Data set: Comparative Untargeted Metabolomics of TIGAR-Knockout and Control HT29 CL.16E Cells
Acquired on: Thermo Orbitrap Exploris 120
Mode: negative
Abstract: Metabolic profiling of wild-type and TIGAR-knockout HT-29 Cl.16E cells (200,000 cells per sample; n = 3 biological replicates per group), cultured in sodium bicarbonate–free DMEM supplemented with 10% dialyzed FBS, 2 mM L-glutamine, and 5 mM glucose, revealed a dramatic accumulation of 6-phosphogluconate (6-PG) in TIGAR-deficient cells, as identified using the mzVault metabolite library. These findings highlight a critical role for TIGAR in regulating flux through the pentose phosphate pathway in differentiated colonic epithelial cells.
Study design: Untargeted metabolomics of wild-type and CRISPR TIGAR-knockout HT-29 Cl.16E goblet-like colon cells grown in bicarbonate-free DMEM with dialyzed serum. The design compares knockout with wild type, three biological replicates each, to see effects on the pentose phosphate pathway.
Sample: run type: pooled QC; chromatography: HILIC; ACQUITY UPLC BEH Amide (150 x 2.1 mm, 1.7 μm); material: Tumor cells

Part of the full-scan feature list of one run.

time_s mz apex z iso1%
298 537.0967 5.4e6 1 19
298 233.0779 1.1e6 1 10
298 95.9802 1.0e6 - -
298 268.0447 7.1e5 - -
298 227.0674 6.4e5 1 16
298 375.0111 4.7e5 - -
298 112.0516 1.2e6 - -
298 291.0293 7.9e5 1 14
298 536.1127 5.7e5 1 22
298 353.0291 2.0e6 1 13
298 217.0830 7.5e5 - -
299 172.9579 2.3e6 - -
299 808.1186 1.3e6 1 26
299 332.0753 6.4e5 - -
299 194.9058 2.1e6 - -
299 403.5552 2.0e6 2 26
299 505.1179 9.5e5 1 26
299 182.0224 7.5e5 - -
299 196.9943 1.1e6 - -
299 239.0343 5.3e5 - -
299 232.9247 5.2e5 - -
299 154.9474 2.9e6 - -
299 308.0559 2.3e6 1 10
299 225.0517 1.5e6 1 11
299 116.9286 1.2e6 - -
299 112.0516 1.2e6 - -
299 243.0623 1.0e6 1 16
300 445.1573 9.7e5 1 16
300 134.0472 1.9e6 - -
301 198.0327 1.9e6 - -
301 287.0522 9.9e5 1 15
301 542.0807 8.9e5 1 19
301 233.0779 1.0e6 1 9
301 268.1303 6.4e5 - -
301 98.9653 5.3e5 - -
301 253.0929 2.3e6 1 14
301 164.9550 2.1e6 1 5
302 146.0455 4.7e5 - -
302 111.0088 5.1e6 1 6
302 182.0224 2.0e6 - -
302 112.0517 1.1e6 - -
302 288.1202 6.3e5 1 13
302 95.9802 1.0e6 - -
303 243.0276 1.1e6 - -
303 91.0302 5.7e5 - -
303 320.0559 1.1e6 - -
304 359.0441 7.1e5 - -
304 272.8832 5.0e5 - -
304 71.0138 5.7e5 - -
304 171.0412 5.7e5 - -
304 353.0362 5.6e5 - -
304 337.0631 1.6e6 1 16
304 88.0404 9.7e5 - -
304 96.9601 5.0e5 - -
304 352.0450 2.0e6 1 11
305 198.0327 1.8e6 - -
305 78.9590 3.0e6 - -
305 286.0504 2.2e6 - -
305 226.9962 7.6e5 - -
305 673.2310 7.4e5 1 29
305 280.0205 5.0e5 - -
305 168.0278 4.1e6 - -
305 328.0586 3.3e6 1 10
305 110.9853 1.2e6 - -
305 635.1424 8.5e5 1 17
305 497.0932 7.1e5 - -
305 416.0531 6.7e5 - -
305 534.0969 5.9e5 - -
305 288.0661 1.3e6 - -
305 331.0550 1.3e6 1 12
305 184.0017 1.0e6 - -
305 307.0743 9.0e5 - -
305 266.9400 7.5e5 - -
305 147.0429 7.4e5 - -
305 344.0318 6.9e5 - -
306 78.9590 3.4e6 - -
306 203.0673 9.4e5 - -
306 183.9707 9.1e5 - -
306 418.0050 8.9e5 - -
306 614.1241 8.5e5 - -
306 254.0783 6.8e5 - -
306 188.9625 6.7e5 - -
306 219.0623 1.6e6 1 9
306 112.0517 1.3e6 - -
306 96.9601 5.9e5 - -
306 440.1321 5.8e5 - -
306 435.1729 6.8e5 - -
306 100.9336 5.9e5 - -
307 272.0889 4.6e6 1 12
307 112.9611 1.9e6 - -
307 558.0644 1.2e6 1 21
307 226.0833 1.0e6 1 20
307 103.0594 9.2e5 - -
307 260.0711 8.3e5 - -
307 281.0582 4.6e6 2 27
307 585.1056 2.8e6 1 19
307 164.9549 2.5e6 - -
307 338.0485 1.3e6 1 19
307 256.0398 1.1e6 - -
307 258.0554 1.1e6 - -
307 252.0626 8.4e5 - -
307 307.0337 7.0e5 - -
307 424.0485 5.9e5 - -
307 607.0880 5.1e5 1 25
307 430.0754 4.9e5 - -
307 180.0779 4.7e5 - -
307 224.0677 3.8e6 1 9
307 601.0797 6.5e5 - -
307 270.0732 4.9e5 - -
307 293.0992 5.8e5 - -
307 159.8939 5.0e5 - -
308 88.9880 3.1e6 - -
308 336.0508 3.0e6 1 9
308 243.0987 9.6e5 - -
308 162.8934 8.4e5 - -
308 275.0344 7.8e5 - -
308 87.0087 6.9e5 - -
308 156.8948 5.1e5 - -
308 114.0561 5.0e6 - -
308 394.0558 9.6e5 - -
308 376.1009 1.3e6 - -
308 74.0247 1.3e6 - -
308 302.0453 1.0e6 1 15
308 562.0920 5.6e5 - -
308 565.0916 4.7e5 - -
308 111.0200 2.3e6 - -
308 209.0303 7.1e5 - -
308 191.0198 5.7e5 - -
308 160.8927 5.1e5 - -
309 254.9912 5.2e6 1 7
309 312.8556 3.3e6 - -
309 240.8708 2.6e6 - -
309 241.0119 2.3e6 1 9
309 310.8549 2.1e6 - -
309 309.8560 2.1e6 - -
309 194.9058 2.0e6 - -
309 238.8701 2.0e6 - -
309 306.8570 1.9e6 - -
309 237.8712 1.7e6 - -
309 273.0381 1.6e6 - -
309 319.0243 1.5e6 - -
309 234.8722 1.5e6 - -
309 253.0466 1.4e6 - -
309 314.8576 1.2e6 - -
309 308.8553 1.2e6 - -
309 311.8562 1.2e6 - -
309 236.8705 1.0e6 - -
309 239.8715 1.0e6 - -
309 242.8727 9.4e5 - -
309 164.0387 8.0e5 - -
309 353.0290 2.2e6 - -
309 96.9601 1.6e6 - -
309 402.0278 1.1e6 - -
309 291.0294 9.1e5 - -
309 114.0561 3.8e6 - -
310 112.0517 1.4e6 - -
310 422.0255 1.2e6 - -
310 89.0244 1.1e6 - -
310 563.0686 4.1e6 1 21
310 164.9550 2.8e6 - -
310 644.0307 2.3e6 1 21
310 112.9611 2.2e6 - -
310 282.0384 2.0e6 - -
310 323.0286 1.7e6 - -
310 706.0000 8.7e5 1 40
310 607.1038 6.4e5 - -
310 402.9944 5.1e5 - -
310 203.0866 1.8e6 - -
310 151.5198 1.2e6 - -
310 382.0556 6.7e5 - -
310 370.0378 5.6e5 - -
310 625.0479 5.3e5 2 62
311 202.0788 5.4e6 1 13
311 202.0722 8.5e5 - -
311 636.0436 6.1e5 2 55
311 198.0327 3.8e6 1 13
311 330.0402 3.0e6 - -
311 306.0403 1.6e6 - -
311 281.5502 1.5e6 - -
311 134.8947 1.4e6 - -
311 650.0385 1.0e6 - -
311 565.1103 8.9e5 - -
311 628.5578 5.6e5 - -
311 114.0561 3.0e6 - -
311 317.0991 5.9e5 - -
311 344.0051 5.1e5 - -
311 311.0192 5.1e5 - -
311 203.0674 4.7e5 - -
312 183.9675 1.7e6 - -
312 496.0737 5.9e5 - -
312 234.8722 5.0e5 - -
312 762.0287 5.0e5 - -
312 96.9601 2.1e6 - -
312 312.8556 1.3e6 - -
312 402.0278 1.0e6 - -
312 310.8549 9.7e5 - -
312 89.0428 6.8e5 - -
312 311.8562 4.9e5 - -
312 314.8576 4.7e5 - -
312 88.9880 5.4e6 1 2
312 112.9611 1.9e6 - -
312 74.0247 1.3e6 - -
312 225.0517 7.8e5 - -
312 291.0835 7.4e5 - -
312 237.8712 5.5e5 - -
312 195.9059 4.9e5 - -
312 564.1076 5.0e6 - -
312 561.1081 9.6e5 - -
312 182.0224 9.5e5 - -
312 326.0665 7.0e5 - -
312 226.9963 5.2e5 - -
313 118.0510 2.5e6 - -
313 394.0558 1.6e6 1 14
313 172.9579 1.1e6 - -
313 116.9286 7.9e5 - -
313 272.0542 6.7e5 - -
313 609.1292 6.6e5 1 25
313 406.0922 5.8e5 - -
313 333.0593 5.5e5 - -
313 305.0642 1.9e6 - -
313 154.9474 1.2e6 - -
313 508.1177 1.0e6 1 23
313 196.9943 6.4e5 - -
313 252.0627 5.8e5 - -
313 133.0143 5.4e6 - -
313 112.9611 1.7e6 - -
313 281.0582 1.6e6 2 21
313 585.1056 1.0e6 1 21
314 552.1076 2.0e6 1 19
314 346.0552 2.2e6 1 13
314 286.0504 1.8e6 - -
314 226.0833 8.3e5 1 12
314 260.0711 6.2e5 - -
314 224.0677 1.2e6 1 13
314 154.0122 1.0e6 - -
314 306.0567 8.8e5 - -
314 302.0453 8.7e5 - -
314 336.0509 6.6e5 - -
314 115.0037 2.3e6 1 5
314 274.1045 1.5e6 1 13
314 586.0594 1.1e6 - -
314 287.0494 9.4e5 - -
314 160.0615 7.4e5 - -
314 77.9696 4.7e5 - -
315 194.9058 3.0e6 - -
315 164.9550 2.5e6 1 5
315 535.0373 1.9e6 1 16
315 154.9474 1.2e6 - -
315 133.0336 9.7e5 - -
315 229.0830 6.5e5 - -
315 272.8832 5.3e5 - -
315 272.0889 5.7e6 1 12
315 259.0225 6.5e5 - -
315 459.0588 6.3e5 1 19
315 71.0138 6.2e5 - -
315 231.9684 5.2e5 - -
315 296.0559 5.2e5 - -
315 133.0143 3.6e6 - -
315 153.9911 1.4e6 - -
315 171.0063 1.7e6 - -
316 174.9469 2.9e6 - -
316 268.9160 1.6e6 - -
316 309.0399 9.7e5 1 12
316 588.1053 9.4e5 1 24
316 198.0173 9.4e5 - -
316 191.0197 9.3e5 - -
316 352.0450 8.1e5 - -
316 481.0962 5.4e5 - -
316 282.5580 4.7e6 - -
316 78.9590 4.7e6 - -
316 246.9681 3.7e6 1 4
316 228.9575 3.0e6 1 5
316 324.9455 2.9e6 - -
316 491.0853 1.9e6 1 15
316 153.9911 1.1e6 - -
316 736.1214 6.9e5 1 28
316 259.0392 5.9e5 - -
316 254.0783 5.7e5 - -
316 171.0064 5.5e6 1 4
316 338.9882 3.0e6 1 8
316 260.0412 2.1e6 1 11
316 398.9551 1.7e6 - -
316 338.0487 1.0e6 - -
316 341.0038 1.0e6 - -
316 476.0743 8.8e5 - -
316 534.0256 7.0e5 - -
316 212.9626 6.4e5 - -
316 460.0859 5.0e5 - -
316 303.0770 4.9e5 - -
317 198.0327 1.6e6 - -
317 343.0687 1.4e6 1 14
317 380.9444 1.1e6 - -
317 268.0133 7.3e5 - -
317 283.5558 4.7e5 - -
317 258.0385 3.8e6 - -
317 227.0674 1.4e6 - -
317 610.0850 1.1e6 - -
317 297.0035 9.4e5 - -
317 459.0660 6.8e5 - -
317 409.0654 1.2e6 1 13
317 189.0517 1.0e6 - -
317 268.9739 7.9e5 - -
317 441.0365 6.0e5 - -
317 635.1222 5.9e5 1 34
317 460.0948 5.2e5 - -
317 271.0572 5.1e6 1 13
317 266.9582 3.3e6 1 4
317 289.0678 3.1e6 1 12
317 326.9250 1.6e6 - -
317 283.0599 1.1e6 2 22
317 603.0748 1.1e6 - -
317 290.0882 8.7e5 - -
317 455.0709 6.2e5 - -
317 433.0951 5.9e5 - -
317 661.0911 5.7e5 - -
317 733.0894 5.7e5 - -
317 79.9573 5.2e5 - -
317 308.9145 4.8e5 - -
318 98.9558 4.9e6 - -
318 664.0907 3.7e6 - -
318 164.9550 2.7e6 - -
318 156.9268 2.3e6 - -
318 711.1074 2.2e6 1 28
318 621.0852 2.0e6 1 19
318 253.9143 1.3e6 1 21
318 322.0445 1.3e6 1 13
318 418.0227 4.8e5 - -
318 212.9806 1.8e6 - -
318 254.9112 1.2e6 - -
318 176.9334 1.1e6 - -
318 136.9645 7.9e5 - -
318 319.0162 5.2e5 - -
318 330.8921 9.1e5 1 21
318 666.0857 4.9e5 - -
318 175.9369 1.5e6 - -
318 165.0193 6.2e5 - -
319 665.0940 8.5e5 - -
319 176.9169 7.0e5 - -
319 196.8853 4.9e5 - -
319 196.9317 6.7e5 - -
319 336.8589 4.7e5 - -
319 762.0576 4.7e5 1 29
319 196.9233 3.6e6 - -
319 216.9094 2.9e6 - -
319 195.9269 5.9e5 - -
320 451.0444 2.6e6 1 11
320 755.0745 2.3e6 1 21
320 118.9421 1.1e6 - -
320 236.8837 9.0e5 - -
320 97.9595 1.3e6 - -
320 663.0860 8.5e5 - -
320 530.9610 5.0e5 - -
320 475.0808 4.9e6 1 15
320 168.9908 2.2e6 - -
320 89.0244 1.0e6 - -
320 684.9971 5.5e5 - -
320 311.0287 4.9e5 - -
320 266.9582 4.3e6 - -
320 470.9782 3.2e6 1 9
320 326.9793 2.9e6 1 6
320 420.9956 1.4e6 1 17
320 663.0152 8.5e5 - -
321 202.0788 3.3e6 - -
321 323.0287 2.8e6 1 11
321 488.9888 1.7e6 - -
321 453.0202 1.4e6 1 10
321 432.9932 7.1e5 - -
321 667.1284 6.9e5 - -
321 603.0043 6.3e5 - -
321 725.0626 5.5e5 - -
321 259.0131 4.7e5 - -
321 96.9695 5.2e6 - -
321 879.0991 3.7e6 1 34
321 587.0297 2.6e6 - -
321 335.0263 2.2e6 - -
321 111.0200 1.7e6 - -
321 522.0419 1.0e6 1 20
321 643.0252 7.3e5 1 25
321 268.9160 5.4e5 - -
321 75.0087 4.8e5 - -
321 483.0421 4.5e6 1 15
321 168.9908 4.3e6 - -
321 412.9691 3.8e6 1 16
321 691.1651 1.8e6 1 19
321 198.0327 1.7e6 - -
321 203.0866 1.1e6 - -
321 543.0091 8.2e5 - -
321 259.0572 6.9e5 - -
321 901.0812 6.4e5 1 25
321 157.0142 5.4e5 - -
321 687.0623 2.5e6 1 31
321 112.0517 1.3e6 - -
321 512.9983 1.3e6 1 15
321 228.9575 1.1e6 - -
321 150.9802 6.7e5 - -
321 175.0248 6.2e5 - -
321 490.9466 5.6e5 - -
321 215.0673 4.8e5 - -
322 132.0302 3.1e6 - -
322 453.0314 2.4e6 1 13
